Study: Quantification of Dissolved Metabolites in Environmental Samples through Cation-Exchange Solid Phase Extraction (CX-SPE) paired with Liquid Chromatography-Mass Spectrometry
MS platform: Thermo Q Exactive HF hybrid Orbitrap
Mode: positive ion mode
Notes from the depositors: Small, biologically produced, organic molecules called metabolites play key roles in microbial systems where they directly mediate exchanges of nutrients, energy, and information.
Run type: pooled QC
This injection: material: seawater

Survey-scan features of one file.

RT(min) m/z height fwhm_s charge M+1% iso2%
6.60 202.108 3.6e4 13 - - -
6.60 411.260 3.6e4 71 - - -
6.60 449.338 3.6e4 16 - - -
6.60 164.118 3.3e4 10 - - -
6.60 141.102 3.2e4 37 - - -
6.60 170.129 3.2e4 8 - - -
6.60 169.097 3.2e4 82 - - -
6.60 410.374 3.1e4 7 - - -
6.60 155.082 3.0e4 9 - - -
6.60 232.155 3.0e4 17 - - -
6.60 227.152 2.8e4 17 - - -
6.60 312.041 2.8e4 45 - - -
6.60 137.071 2.8e4 78 - - -
6.60 215.103 2.8e4 53 - - -
6.60 194.129 2.8e4 71 - - -
6.60 302.138 2.7e4 22 - - -
6.60 140.118 2.7e4 16 - - -
6.60 149.060 2.6e4 56 - - -
6.60 143.118 2.5e4 25 - - -
6.60 89.108 2.5e4 18 - - -
6.60 226.108 2.5e4 46 - - -
6.60 158.096 2.4e4 38 - - -
6.60 179.118 2.4e4 70 - - -
6.60 335.158 2.3e4 31 - - -
6.60 61.061 2.3e4 16 - - -
6.60 208.181 2.2e4 11 - - -
6.60 158.118 2.2e4 46 - - -
6.60 101.108 2.1e4 11 - - -
6.60 344.228 1.9e4 12 - - -
6.60 132.056 1.9e4 21 - - -
6.60 82.066 1.8e4 11 - - -
6.62 112.062 9.3e4 11 - - -
6.62 96.056 8.1e4 15 - - -
6.62 122.060 2.6e4 67 - - -
6.62 245.150 2.0e4 9 - - -
6.62 96.058 1.7e4 21 - - -
6.62 212.164 1.6e4 7 - - -
6.63 125.090 7.2e4 311 - - -
6.63 120.056 4.2e4 11 - - -
6.63 133.105 3.2e4 20 - - -
6.63 124.039 2.1e4 5 - - -
6.63 163.087 1.8e4 12 - - -
6.63 97.051 1.7e4 7 - - -
6.63 242.285 1.5e4 8 - - -
6.65 161.096 2.3e4 37 - - -
6.65 198.112 1.5e4 9 - - -
6.67 126.077 4.0e4 17 - - -
6.67 210.074 3.6e4 14 - - -
6.67 108.045 2.6e4 6 - - -
6.67 217.107 2.3e4 24 - - -
6.67 108.081 2.3e4 40 - - -
6.67 134.096 2.1e4 10 - - -
6.67 111.044 1.6e4 5 - - -
6.68 137.027 2.2e4 9 - - -
6.68 153.074 1.9e4 51 - - -
6.70 113.046 2.0e4 10 - - -
6.72 162.113 2.1e4 13 - - -
6.73 239.149 3.0e4 170 - - -
6.73 212.901 2.6e4 39 - - -
6.73 126.055 2.1e4 16 - - -
6.73 209.129 2.1e4 10 - - -
6.75 226.211 3.1e4 54 - - -
6.75 717.127 1.9e4 10 - - -
6.75 288.144 1.8e4 10 - - -
6.76 195.099 4.4e4 16 - - -
6.76 506.206 4.3e4 26 - - -
6.76 89.060 2.0e4 17 - - -
6.76 136.076 1.8e4 22 - - -
6.76 219.047 1.8e4 21 - - -
6.76 289.176 1.7e4 8 - - -
6.76 147.080 1.7e4 10 - - -
6.76 193.159 1.6e4 7 - - -
6.78 182.104 5.7e4 15 - - -
6.78 406.203 3.0e4 59 - - -
6.78 399.347 2.0e4 40 - - -
6.78 244.264 2.0e4 18 - - -
6.78 167.082 1.8e4 9 - - -
6.78 202.216 1.7e4 7 - - -
6.78 406.056 1.6e4 9 - - -
6.79 82.945 1.9e4 16 - - -
6.79 154.050 1.8e4 12 - - -
6.79 410.374 1.8e4 10 - - -
6.79 170.100 1.7e4 26 - - -
6.79 119.090 1.5e4 12 - - -
6.81 185.129 1.7e4 10 - - -
6.82 261.121 2.9e4 219 - - -
6.82 138.043 2.8e4 14 - - -
6.82 139.098 2.7e4 18 - - -
6.82 89.108 2.1e4 11 - - -
6.82 261.160 2.0e4 22 - - -
6.84 422.184 8.3e4 133 - - -
6.84 340.123 3.4e4 25 - - -
6.84 484.058 2.0e4 21 - - -
6.84 657.255 2.0e4 22 - - -
6.84 298.176 2.0e4 6 - - -
6.84 170.129 1.6e4 5 - - -
6.86 133.032 5.0e4 10 - - -
6.87 126.077 4.4e4 24 - - -
6.87 113.084 1.7e4 9 - - -
6.89 91.095 3.4e4 91 - - -
6.89 119.086 2.0e4 23 - - -
6.89 172.097 1.7e4 13 - - -
6.89 354.337 1.6e4 11 - - -
6.90 79.042 3.3e4 199 - - -
6.90 410.183 2.9e4 116 - - -
6.90 90.055 2.2e4 45 - - -
6.90 475.143 2.0e4 11 - - -
6.90 151.032 1.9e4 24 - - -
6.90 111.075 1.7e4 10 - - -
6.90 286.201 1.7e4 10 - - -
6.90 181.109 1.6e4 14 - - -
6.90 105.034 1.5e4 9 - - -
6.92 140.143 2.3e4 12 - - -
6.92 217.089 1.7e4 14 - - -
6.94 240.123 2.0e4 12 - - -
6.94 224.128 1.9e4 13 - - -
6.95 421.200 8.5e4 132 - - -
6.95 113.091 6.6e4 138 - - -
6.95 227.147 2.1e4 25 - - -
6.95 60.082 2.0e4 15 - - -
6.95 149.060 1.9e4 16 - - -
6.95 198.112 1.8e4 15 - - -
6.95 341.087 1.7e4 7 - - -
6.95 561.082 1.6e4 9 - - -
6.97 294.118 4.4e4 46 - - -
6.97 406.056 2.1e4 5 - - -
6.97 453.190 2.1e4 25 - - -
6.97 109.102 2.0e4 13 - - -
6.97 195.113 1.9e4 13 - - -
6.97 225.123 1.8e4 10 - - -
6.97 202.216 1.5e4 7 - - -
6.98 141.113 2.2e4 30 - - -
6.98 156.102 2.0e4 35 - - -
6.98 247.166 1.9e4 26 - - -
6.98 294.133 1.8e4 10 - - -
6.98 110.080 1.5e4 7 - - -
6.98 506.225 1.4e4 8 - - -
6.98 113.046 1.4e4 19 - - -
6.98 184.108 1.4e4 7 - - -
7.00 67.030 2.4e4 39 - - -
7.00 127.062 1.8e4 21 - - -
7.00 154.050 1.7e4 10 - - -
7.00 540.534 1.7e4 10 - - -
7.01 124.039 2.1e4 31 - - -
7.01 245.150 2.0e4 23 - - -
7.01 243.134 2.0e4 26 - - -
7.01 147.080 1.9e4 9 - - -
7.01 434.038 1.6e4 10 - - -
7.01 208.181 1.6e4 6 - - -
7.03 108.081 1.6e4 9 - - -
7.05 240.142 2.0e4 27 - - -
7.06 179.126 1.5e4 8 - - -
7.08 202.155 2.8e4 18 - - -
7.08 140.986 2.5e4 18 - - -
7.08 82.945 2.2e4 36 - - -
7.08 212.164 1.8e4 16 - - -
7.08 717.127 1.7e4 8 - - -
7.08 523.232 1.7e4 9 - - -
7.08 298.176 1.5e4 12 - - -
7.09 127.050 4.0e4 22 - - -
7.09 96.058 2.8e4 60 - - -
7.09 475.142 2.7e4 6 - - -
7.09 209.129 2.0e4 10 - - -
7.09 244.118 2.0e4 27 - - -
7.09 115.050 2.0e4 14 - - -
7.09 256.264 1.8e4 8 - - -
7.11 246.134 2.7e4 44 - - -
7.11 421.048 2.2e4 20 - - -
7.11 178.986 2.0e4 19 - - -
7.11 109.040 2.0e4 18 - - -
7.11 78.956 2.0e4 27 - - -
7.11 153.074 1.7e4 7 - - -
7.11 244.133 1.5e4 7 - - -
7.12 146.081 3.2e4 31 - - -
7.12 111.044 2.8e4 26 - - -
7.12 314.042 2.0e4 11 - - -
7.12 140.071 1.8e4 40 - - -
7.14 136.021 5.0e4 23 - - -
7.14 504.124 2.3e4 42 - - -
7.14 226.108 2.1e4 18 - - -
7.14 164.107 2.1e4 26 - - -
7.14 176.092 1.8e4 12 - - -
7.14 132.056 1.8e4 18 - - -
7.14 193.159 1.8e4 7 - - -
7.14 163.087 1.6e4 11 - - -
7.14 452.322 1.4e4 9 - - -
7.17 87.094 7.1e4 13 - - -
7.17 140.959 2.1e4 23 - - -
7.19 369.102 2.9e4 12 - - -
7.19 154.097 2.8e4 42 - - -
7.19 97.065 2.2e4 15 - - -
7.19 225.123 1.9e4 5 - - -
7.19 202.108 1.8e4 10 - - -
7.19 232.061 1.6e4 8 - - -
7.19 185.067 1.5e4 7 - - -
7.19 506.039 1.4e4 9 - - -
7.20 175.098 2.5e4 29 - - -
7.20 273.147 2.2e4 31 - - -
7.20 366.211 1.9e4 16 - - -
7.20 140.107 1.8e4 16 - - -
